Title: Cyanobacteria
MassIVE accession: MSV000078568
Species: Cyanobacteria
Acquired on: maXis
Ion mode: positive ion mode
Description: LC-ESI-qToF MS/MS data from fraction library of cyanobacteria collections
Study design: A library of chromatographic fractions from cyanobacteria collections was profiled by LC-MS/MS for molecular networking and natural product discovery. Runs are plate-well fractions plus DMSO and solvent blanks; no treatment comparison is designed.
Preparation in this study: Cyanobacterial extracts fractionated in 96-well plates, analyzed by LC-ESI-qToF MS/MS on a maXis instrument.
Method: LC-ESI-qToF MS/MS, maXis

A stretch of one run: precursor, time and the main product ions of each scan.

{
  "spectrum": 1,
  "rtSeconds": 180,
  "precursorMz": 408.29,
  "peaks": [[95.05,8],[103.06,8],[105.07,9],[123.03,13],[136.08,10],[141.00,9],[155.09,8],[183.12,14],[249.16,9],[277.17,9],[310.10,8],[329.17,13],[329.59,8],[330.17,8],[338.15,9],[341.23,10],[358.23,9],[371.89,8],[372.24,21],[373.24,13],[388.23,10],[390.13,9],[390.24,100],[391.25,23],[392.24,13],[406.24,41],[408.25,68],[408.37,10]]
}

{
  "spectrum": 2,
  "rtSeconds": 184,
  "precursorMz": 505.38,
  "peaks": [[178.12,7],[233.31,10],[239.09,8],[282.91,8],[288.92,9],[301.17,9],[309.17,8],[313.11,9],[347.10,7],[373.02,8],[389.18,8],[391.10,10],[400.87,8],[406.24,8],[411.76,9],[428.92,10],[437.02,8],[449.19,8],[466.07,7],[489.21,10],[495.74,9],[502.45,12],[503.20,8],[505.04,10],[505.27,5],[505.33,100]]
}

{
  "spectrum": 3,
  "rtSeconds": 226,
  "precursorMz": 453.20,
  "peaks": [[170.08,4],[206.13,5],[238.88,5],[240.99,3],[270.87,4],[288.91,4],[313.04,4],[313.21,4],[322.12,3],[334.96,4],[340.96,4],[357.25,4],[385.02,5],[411.18,4],[413.26,7],[421.26,5],[429.07,5],[436.94,4],[450.24,3],[451.22,7],[453.17,100],[453.30,3]]
}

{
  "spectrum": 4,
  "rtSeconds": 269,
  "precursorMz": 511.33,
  "peaks": [[226.96,9],[356.04,8],[372.89,7],[377.99,8],[405.01,8],[407.17,6],[412.11,8],[418.17,6],[430.84,5],[433.88,7],[434.83,7],[458.60,7],[467.80,8],[511.29,100]]
}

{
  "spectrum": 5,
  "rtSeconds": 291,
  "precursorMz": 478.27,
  "peaks": [[111.11,5],[222.18,6],[223.97,5],[250.19,6],[259.94,6],[306.10,6],[310.92,5],[340.85,5],[341.94,5],[363.26,4],[370.06,7],[418.88,6],[419.12,5],[434.93,6],[442.25,4],[447.65,5],[476.35,9],[478.24,100]]
}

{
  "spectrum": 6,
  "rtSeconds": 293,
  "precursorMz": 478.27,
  "peaks": [[158.96,4],[316.94,4],[393.30,3],[405.16,3],[405.82,4],[426.40,4],[427.18,4],[431.93,5],[441.28,3],[441.34,3],[459.27,3],[475.24,5],[475.30,2],[476.36,3],[478.05,3],[478.23,100],[478.34,4]]
}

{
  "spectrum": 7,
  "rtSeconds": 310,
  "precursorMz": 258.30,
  "peaks": [[77.01,13],[85.60,9],[128.15,9],[129.99,10],[147.10,8],[164.95,9],[176.11,13],[198.93,8],[199.00,10],[203.88,8],[214.92,9],[219.10,8],[236.15,8],[237.10,8],[256.27,8],[256.30,8],[258.08,10],[258.28,100]]
}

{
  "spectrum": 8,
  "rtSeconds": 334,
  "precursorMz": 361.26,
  "peaks": [[116.97,7],[135.11,5],[140.07,5],[158.93,7],[190.90,5],[195.13,5],[226.96,5],[230.39,6],[276.91,6],[301.40,8],[303.43,6],[342.26,5],[344.22,6],[357.41,5],[359.23,5],[359.33,5],[361.24,100]]
}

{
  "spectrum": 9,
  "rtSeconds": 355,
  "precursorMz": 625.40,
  "peaks": [[158.96,8],[188.92,8],[222.80,9],[257.94,7],[265.14,9],[282.99,10],[288.92,25],[330.82,8],[336.92,7],[347.38,8],[349.14,9],[362.93,8],[375.91,7],[376.88,10],[409.21,7],[429.81,7],[471.84,8],[492.07,8],[498.28,7],[507.31,7],[509.95,7],[600.77,8],[606.75,9],[622.33,8],[625.35,100]]
}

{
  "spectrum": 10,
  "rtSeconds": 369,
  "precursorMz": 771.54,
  "peaks": [[125.67,5],[158.97,6],[174.02,5],[176.08,5],[226.96,5],[269.96,5],[331.17,5],[335.94,6],[338.91,5],[355.04,5],[363.93,6],[364.69,8],[419.42,6],[424.89,5],[430.91,5],[449.82,6],[478.79,5],[500.98,5],[506.65,7],[507.28,5],[564.86,6],[618.85,5],[637.03,5],[676.87,5],[687.76,6],[767.53,5],[769.52,6],[771.48,100]]
}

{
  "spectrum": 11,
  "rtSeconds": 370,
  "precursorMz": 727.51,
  "peaks": [[183.14,4],[213.16,4],[219.18,3],[226.95,3],[242.93,4],[280.23,4],[284.12,3],[293.24,4],[317.03,4],[352.78,3],[361.04,4],[415.18,3],[439.26,3],[448.92,3],[473.78,3],[498.85,4],[521.81,3],[552.81,4],[556.19,3],[590.77,3],[624.26,4],[634.80,4],[662.17,4],[698.04,4],[723.55,5],[724.51,9],[727.25,4],[727.46,100]]
}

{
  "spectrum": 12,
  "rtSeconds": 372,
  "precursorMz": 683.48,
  "peaks": [[208.95,4],[226.96,5],[263.12,3],[298.91,3],[331.17,4],[381.03,3],[401.93,4],[413.27,6],[484.88,4],[506.80,3],[539.17,4],[544.80,3],[562.75,4],[578.87,4],[597.33,7],[614.83,4],[615.85,7],[617.82,3],[618.90,4],[626.37,4],[635.79,4],[663.45,4],[663.73,4],[666.54,3],[680.50,11],[681.37,5],[683.43,100],[683.55,4]]
}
